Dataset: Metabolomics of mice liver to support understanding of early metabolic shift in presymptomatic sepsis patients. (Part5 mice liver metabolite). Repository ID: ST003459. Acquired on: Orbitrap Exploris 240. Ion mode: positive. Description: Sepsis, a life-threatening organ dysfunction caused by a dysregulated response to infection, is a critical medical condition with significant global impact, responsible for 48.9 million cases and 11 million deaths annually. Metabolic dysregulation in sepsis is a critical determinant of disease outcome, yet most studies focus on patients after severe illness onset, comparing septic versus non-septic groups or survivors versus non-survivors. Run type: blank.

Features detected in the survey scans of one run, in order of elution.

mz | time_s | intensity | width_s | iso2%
283.112 | 317 | 1.0e5 | 4 | -
460.780 | 317 | 3.4e4 | 58 | -
124.087 | 317 | 2.9e4 | 3 | -
270.116 | 317 | 2.4e4 | 3 | -
240.144 | 318 | 1.1e5 | 21 | -
131.070 | 318 | 1.0e5 | 24 | -
152.057 | 318 | 9.6e4 | 7 | -
149.081 | 318 | 7.3e4 | 48 | -
261.073 | 318 | 3.8e4 | 21 | -
236.072 | 318 | 3.5e4 | 57 | -
417.840 | 318 | 2.3e4 | 70 | -
211.108 | 318 | 2.2e4 | 10 | -
184.060 | 319 | 4.1e4 | 13 | -
175.096 | 319 | 3.2e4 | 15 | -
139.075 | 319 | 2.1e4 | 18 | -
114.066 | 320 | 9.4e4 | 11 | -
122.096 | 320 | 9.0e4 | 7 | -
130.032 | 321 | 2.7e4 | 87 | -
224.113 | 321 | 2.0e4 | 27 | -
250.144 | 322 | 2.8e5 | 7 | -
115.037 | 322 | 5.1e4 | 41 | -
150.112 | 322 | 2.2e4 | 87 | -
141.091 | 322 | 2.1e4 | 46 | -
276.108 | 323 | 1.5e5 | 10 | -
134.997 | 324 | 2.2e4 | 43 | -
132.138 | 324 | 4.9e4 | 12 | -
247.115 | 324 | 4.4e4 | 7 | -
186.076 | 324 | 3.3e4 | 11 | -
226.136 | 324 | 2.6e4 | 7 | -
227.128 | 324 | 2.6e4 | 244 | -
185.092 | 324 | 2.2e4 | 11 | -
268.104 | 325 | 3.7e5 | 7 | -
314.850 | 325 | 7.2e4 | 63 | -
378.813 | 325 | 3.3e4 | 45 | -
170.129 | 325 | 2.5e4 | 7 | -
168.919 | 325 | 2.0e4 | 29 | -
183.113 | 325 | 1.9e4 | 4 | -
364.834 | 327 | 2.0e4 | 10 | -
149.985 | 327 | 2.1e4 | 63 | -
138.128 | 328 | 3.7e4 | 18 | -
256.175 | 329 | 1.7e5 | 4 | -
577.708 | 329 | 2.0e4 | 60 | -
252.109 | 330 | 3.5e5 | 6 | -
239.149 | 330 | 2.3e5 | 4 | -
138.092 | 330 | 1.4e5 | 3 | -
114.066 | 330 | 1.1e5 | 5 | -
71.086 | 330 | 4.3e4 | 32 | -
151.985 | 330 | 2.6e4 | 74 | -
595.288 | 331 | 1.6e5 | 3 | -
423.167 | 331 | 1.2e5 | 3 | -
155.097 | 331 | 1.0e5 | 3 | -
291.064 | 331 | 1.0e5 | 3 | -
149.961 | 331 | 9.5e4 | 122 | -
296.043 | 331 | 9.2e4 | 4 | -
315.064 | 331 | 8.8e4 | 3 | -
113.087 | 331 | 8.8e4 | 3 | -
340.221 | 331 | 8.5e4 | 2 | -
441.973 | 331 | 6.7e4 | 5 | -
212.092 | 331 | 5.8e4 | 3 | -
108.086 | 331 | 5.7e4 | 3 | -
305.080 | 331 | 5.4e4 | 3 | -
154.123 | 331 | 5.2e4 | 23 | -
112.081 | 331 | 4.8e4 | 3 | -
89.079 | 331 | 2.2e4 | 77 | -
126.118 | 332 | 3.9e5 | 3 | -
175.134 | 332 | 2.5e5 | 3 | -
446.182 | 332 | 1.8e5 | 3 | -
109.092 | 332 | 1.4e5 | 3 | -
811.853 | 332 | 1.4e5 | 2 | -
400.177 | 332 | 1.4e5 | 3 | -
195.112 | 332 | 1.1e5 | 3 | -
136.081 | 332 | 9.5e4 | 3 | -
129.128 | 332 | 9.2e4 | 3 | -
258.089 | 332 | 9.1e4 | 3 | -
273.055 | 332 | 9.1e4 | 3 | -
406.012 | 332 | 6.7e4 | 4 | -
511.209 | 332 | 6.7e4 | 3 | -
272.066 | 332 | 6.1e4 | 3 | -
569.097 | 332 | 5.9e4 | 3 | -
405.005 | 332 | 5.3e4 | 3 | -
468.164 | 332 | 4.5e4 | 3 | -
264.032 | 332 | 4.4e4 | 4 | -
391.013 | 332 | 4.3e4 | 5 | -
124.039 | 332 | 3.9e4 | 100 | -
192.972 | 332 | 3.8e4 | 147 | -
138.055 | 332 | 3.2e4 | 15 | -
161.096 | 332 | 2.5e4 | 50 | -
172.124 | 332 | 1.4e5 | 3 | -
391.996 | 332 | 1.0e5 | 4 | -
519.917 | 332 | 5.4e4 | 4 | -
100.932 | 332 | 3.4e4 | 85 | -
131.950 | 332 | 3.1e4 | 113 | -
503.944 | 332 | 2.6e4 | 4 | -
161.981 | 332 | 2.3e4 | 12 | -
355.288 | 332 | 2.2e4 | 126 | -
265.080 | 333 | 1.2e5 | 3 | -
169.134 | 333 | 2.8e4 | 5 | -
127.050 | 334 | 5.9e4 | 7 | -
240.144 | 334 | 2.4e4 | 4 | -
208.133 | 334 | 2.7e5 | 6 | -
209.102 | 334 | 2.6e5 | 4 | -
163.096 | 334 | 6.6e4 | 4 | -
231.084 | 334 | 6.2e4 | 4 | -
191.091 | 334 | 4.4e4 | 4 | -
205.047 | 334 | 2.1e4 | 31 | -
247.115 | 335 | 7.0e4 | 3 | -
226.134 | 335 | 2.5e4 | 38 | -
357.145 | 336 | 4.6e4 | 4 | -
96.982 | 336 | 2.4e4 | 33 | -
400.801 | 336 | 1.9e4 | 19 | -
222.149 | 337 | 2.5e5 | 4 | -
263.889 | 337 | 1.4e5 | 78 | -
241.155 | 337 | 6.2e4 | 6 | -
167.972 | 337 | 2.1e4 | 33 | -
145.953 | 337 | 1.9e4 | 30 | -
264.159 | 338 | 1.1e5 | 4 | -
100.112 | 338 | 1.0e5 | 166 | -
128.143 | 338 | 4.7e4 | 7 | -
495.741 | 338 | 2.4e4 | 41 | -
261.893 | 338 | 2.0e4 | 35 | -
224.113 | 338 | 1.9e4 | 34 | -
136.112 | 339 | 7.6e4 | 12 | -
302.196 | 339 | 1.1e5 | 3 | -
104.107 | 339 | 2.8e4 | 33 | -
330.170 | 339 | 2.5e4 | 4 | -
100.076 | 340 | 1.7e5 | 111 | -
127.075 | 340 | 4.4e4 | 19 | -
177.112 | 341 | 2.1e5 | 4 | -
217.105 | 341 | 2.0e5 | 4 | -
212.149 | 341 | 5.1e4 | 4 | -
318.792 | 341 | 4.4e4 | 43 | -
272.258 | 341 | 2.1e4 | 20 | -
263.196 | 342 | 3.5e4 | 6 | -
136.076 | 342 | 2.2e4 | 25 | -
462.825 | 342 | 1.9e4 | 22 | -
79.956 | 342 | 4.7e4 | 51 | -
122.009 | 342 | 3.1e4 | 322 | -
81.954 | 342 | 2.7e4 | 34 | -
318.191 | 343 | 9.0e4 | 3 | -
273.094 | 344 | 2.3e4 | 7 | -
269.211 | 344 | 2.2e4 | 19 | -
149.023 | 344 | 2.1e4 | 25 | -
233.102 | 344 | 3.1e4 | 4 | -
268.139 | 344 | 2.4e4 | 3 | -
125.071 | 344 | 2.1e4 | 26 | -
300.202 | 345 | 3.3e5 | 4 | -
283.175 | 345 | 1.7e5 | 4 | -
179.091 | 346 | 4.5e4 | 4 | -
73.028 | 346 | 4.1e4 | 85 | -
664.786 | 347 | 3.0e5 | 4 | -
220.133 | 347 | 4.4e4 | 12 | -
577.708 | 347 | 2.6e4 | 37 | -
137.046 | 347 | 2.2e4 | 34 | -
257.211 | 347 | 2.0e4 | 39 | -
484.828 | 347 | 5.1e4 | 27 | -
181.987 | 347 | 4.8e4 | 140 | -
431.819 | 347 | 4.4e4 | 31 | -
467.801 | 347 | 3.4e4 | 28 | -
470.812 | 347 | 3.2e4 | 35 | -
262.877 | 347 | 2.8e4 | 48 | -
336.803 | 347 | 2.5e4 | 48 | -
139.965 | 347 | 2.5e4 | 34 | -
521.773 | 347 | 2.3e4 | 12 | -
220.118 | 347 | 2.2e4 | 16 | -
336.895 | 347 | 2.0e4 | 4 | -
286.186 | 348 | 4.7e4 | 6 | -
291.141 | 348 | 3.9e4 | 4 | -
173.165 | 348 | 3.4e4 | 4 | -
266.873 | 348 | 2.3e4 | 34 | -
158.081 | 348 | 2.3e4 | 26 | -
184.097 | 348 | 2.1e4 | 15 | -
485.811 | 349 | 5.2e4 | 37 | -
294.920 | 349 | 3.2e4 | 78 | -
206.139 | 350 | 1.8e5 | 5 | -
422.804 | 350 | 3.2e4 | 80 | -
233.102 | 350 | 3.1e4 | 4 | -
228.121 | 350 | 2.7e4 | 4 | -
202.107 | 350 | 2.6e4 | 22 | -
281.247 | 350 | 2.0e4 | 26 | -
165.112 | 351 | 6.7e4 | 6 | -
284.134 | 351 | 3.5e4 | 3 | -
381.800 | 351 | 3.4e4 | 63 | -
164.948 | 351 | 2.0e4 | 25 | -
149.972 | 352 | 3.9e4 | 128 | -
181.072 | 352 | 3.4e4 | 4 | -
177.993 | 352 | 2.4e4 | 34 | -
252.109 | 353 | 1.4e5 | 4 | -
363.790 | 353 | 4.7e4 | 42 | -
312.181 | 354 | 4.2e4 | 3 | -
150.055 | 354 | 2.1e4 | 37 | -
146.974 | 354 | 2.1e4 | 37 | -
269.160 | 354 | 3.7e5 | 4 | -
270.155 | 355 | 1.5e5 | 3 | -
235.118 | 355 | 4.4e4 | 4 | -
207.123 | 355 | 3.3e4 | 4 | -
244.154 | 355 | 2.0e4 | 11 | -
159.102 | 356 | 3.2e5 | 4 | -
258.170 | 356 | 2.0e5 | 3 | -
71.049 | 356 | 7.2e4 | 5 | -
199.095 | 356 | 3.4e4 | 9 | -
